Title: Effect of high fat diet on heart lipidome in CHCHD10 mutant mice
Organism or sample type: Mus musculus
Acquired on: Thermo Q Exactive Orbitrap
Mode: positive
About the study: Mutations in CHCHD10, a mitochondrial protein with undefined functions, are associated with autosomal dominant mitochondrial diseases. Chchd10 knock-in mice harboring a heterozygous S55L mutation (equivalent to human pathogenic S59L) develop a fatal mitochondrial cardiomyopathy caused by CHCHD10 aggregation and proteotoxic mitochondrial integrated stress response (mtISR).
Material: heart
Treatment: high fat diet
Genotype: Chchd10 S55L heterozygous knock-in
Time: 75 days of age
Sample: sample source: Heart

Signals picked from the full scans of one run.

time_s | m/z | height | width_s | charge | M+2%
1260 | 742.6171 | 4.5e5 | 11 | 1 | -
1260 | 635.5411 | 4.4e5 | 8 | - | -
1260 | 631.4688 | 3.4e5 | 21 | - | -
1262 | 644.5607 | 6.1e6 | 13 | 1 | 9
1262 | 707.5002 | 5.0e6 | 9 | 1 | -
1262 | 649.5160 | 5.0e6 | 9 | 1 | 12
1262 | 670.5762 | 2.6e6 | 8 | 1 | 12
1262 | 669.5447 | 1.8e6 | 8 | 1 | -
1262 | 675.5319 | 1.8e6 | 8 | 1 | -
1262 | 665.4897 | 1.3e6 | 12 | 1 | 19
1262 | 717.5415 | 1.0e6 | 8 | 1 | -
1262 | 311.2366 | 5.4e5 | 8 | - | -
1262 | 771.6362 | 5.1e5 | 9 | - | -
1262 | 599.5028 | 4.3e5 | 20 | - | -
1262 | 793.6126 | 3.7e5 | 8 | - | -
1263 | 653.5498 | 2.7e6 | 9 | 1 | 11
1263 | 341.3045 | 1.7e6 | 9 | 1 | -
1263 | 902.6988 | 1.3e6 | 11 | 1 | -
1263 | 609.5232 | 1.2e6 | 7 | - | -
1263 | 850.6313 | 7.1e5 | 9 | - | -
1263 | 1050.7712 | 3.5e5 | 12 | 1 | -
1263 | 624.6008 | 3.5e5 | 6 | - | -
1264 | 667.5264 | 6.1e6 | 11 | 1 | -
1264 | 806.6046 | 4.3e6 | 9 | 1 | -
1264 | 602.5475 | 3.8e6 | 9 | 1 | 5
1264 | 796.5824 | 2.5e6 | 11 | 1 | 16
1264 | 624.5557 | 2.1e6 | 11 | 1 | 10
1264 | 828.6479 | 2.1e6 | 18 | 1 | -
1264 | 683.5006 | 1.9e6 | 11 | 1 | 12
1264 | 650.5712 | 1.8e6 | 9 | 1 | 10
1264 | 828.5876 | 1.4e6 | 8 | 1 | -
1264 | 800.6152 | 1.4e6 | 9 | - | -
1264 | 629.5115 | 1.2e6 | 9 | - | -
1264 | 756.6333 | 8.9e5 | 14 | 1 | 29
1264 | 655.5267 | 8.0e5 | 12 | 1 | -
1264 | 879.7021 | 7.0e5 | 9 | 1 | -
1264 | 716.6195 | 4.9e5 | 9 | 1 | -
1264 | 785.2320 | 3.6e5 | 6 | - | -
1264 | 822.5977 | 3.4e5 | 12 | 1 | -
1264 | 681.6859 | 3.3e5 | 6 | - | -
1264 | 730.6329 | 3.2e5 | 7 | - | -
1265 | 709.5164 | 3.0e6 | 9 | 1 | 15
1265 | 758.6040 | 2.4e6 | 9 | 1 | -
1265 | 671.5573 | 1.6e6 | 8 | 1 | -
1265 | 782.6492 | 1.2e6 | 18 | 1 | -
1265 | 818.5646 | 6.1e5 | 8 | 1 | -
1265 | 646.5444 | 5.9e5 | 8 | - | -
1265 | 909.7072 | 5.4e5 | 13 | 1 | -
1265 | 389.3045 | 4.8e5 | 9 | - | -
1265 | 664.6217 | 4.6e5 | 9 | 1 | -
1265 | 645.4853 | 4.1e5 | 7 | - | -
1265 | 728.5994 | 3.7e5 | 30 | - | -
1265 | 931.6883 | 3.3e5 | 12 | - | -
1265 | 671.5010 | 3.1e5 | 8 | - | -
1266 | 770.5662 | 2.0e6 | 11 | 1 | -
1266 | 612.5917 | 1.6e6 | 13 | 1 | -
1266 | 632.5974 | 8.8e5 | 19 | - | -
1266 | 634.5742 | 6.9e5 | 12 | 1 | -
1266 | 894.6936 | 3.9e5 | 9 | - | -
1267 | 638.6552 | 3.4e6 | 9 | 1 | 10
1267 | 1130.1252 | 1.8e6 | 7 | 1 | 32
1267 | 610.6263 | 1.6e6 | 9 | 1 | 12
1267 | 623.6191 | 1.6e6 | 12 | 1 | -
1267 | 603.5222 | 1.5e6 | 8 | 1 | -
1267 | 838.6802 | 1.1e6 | 14 | - | -
1267 | 982.7152 | 9.5e5 | 8 | 1 | 22
1267 | 1152.1067 | 9.1e5 | 8 | 1 | 30
1267 | 960.7334 | 8.0e5 | 9 | 1 | -
1267 | 654.5790 | 4.9e5 | 18 | 1 | -
1267 | 310.3098 | 4.0e5 | 8 | - | -
1267 | 831.5894 | 3.3e5 | 9 | - | -
1267 | 745.6222 | 3.2e5 | 9 | - | -
1269 | 624.6421 | 1.8e6 | 9 | 1 | 9
1269 | 609.6040 | 1.5e6 | 9 | 1 | -
1269 | 824.6155 | 1.5e6 | 8 | - | -
1269 | 876.6835 | 9.0e5 | 11 | 1 | -
1269 | 282.2789 | 4.2e5 | 14 | - | -
1269 | 856.6772 | 4.1e5 | 8 | - | -
1269 | 769.5942 | 3.8e5 | 13 | 1 | -
1269 | 650.6176 | 2.9e5 | 7 | - | -
1269 | 720.6720 | 2.8e5 | 9 | - | -
1270 | 588.5712 | 4.9e6 | 9 | 1 | 10
1270 | 744.5535 | 2.5e6 | 5 | 1 | -
1270 | 792.5515 | 2.0e6 | 11 | 1 | -
1270 | 776.5583 | 1.6e6 | 5 | - | -
1270 | 876.7998 | 1.5e6 | 5 | 1 | -
1270 | 852.6827 | 1.3e6 | 12 | - | -
1270 | 792.6682 | 1.3e6 | 9 | 1 | -
1270 | 764.6389 | 1.2e6 | 15 | 1 | -
1270 | 848.6368 | 9.7e5 | 9 | 1 | -
1270 | 902.8151 | 9.4e5 | 5 | - | -
1270 | 874.7838 | 8.2e5 | 4 | - | -
1270 | 900.7997 | 7.8e5 | 7 | - | -
1270 | 618.5452 | 6.1e5 | 9 | 1 | -
1270 | 1158.7843 | 5.5e5 | 9 | 1 | -
1270 | 735.5719 | 4.4e5 | 6 | - | -
1270 | 850.7834 | 4.2e5 | 7 | - | -
1270 | 1136.8015 | 4.1e5 | 11 | 1 | -
1270 | 790.5327 | 4.0e5 | 18 | - | -
1270 | 774.5405 | 3.0e5 | 21 | - | -
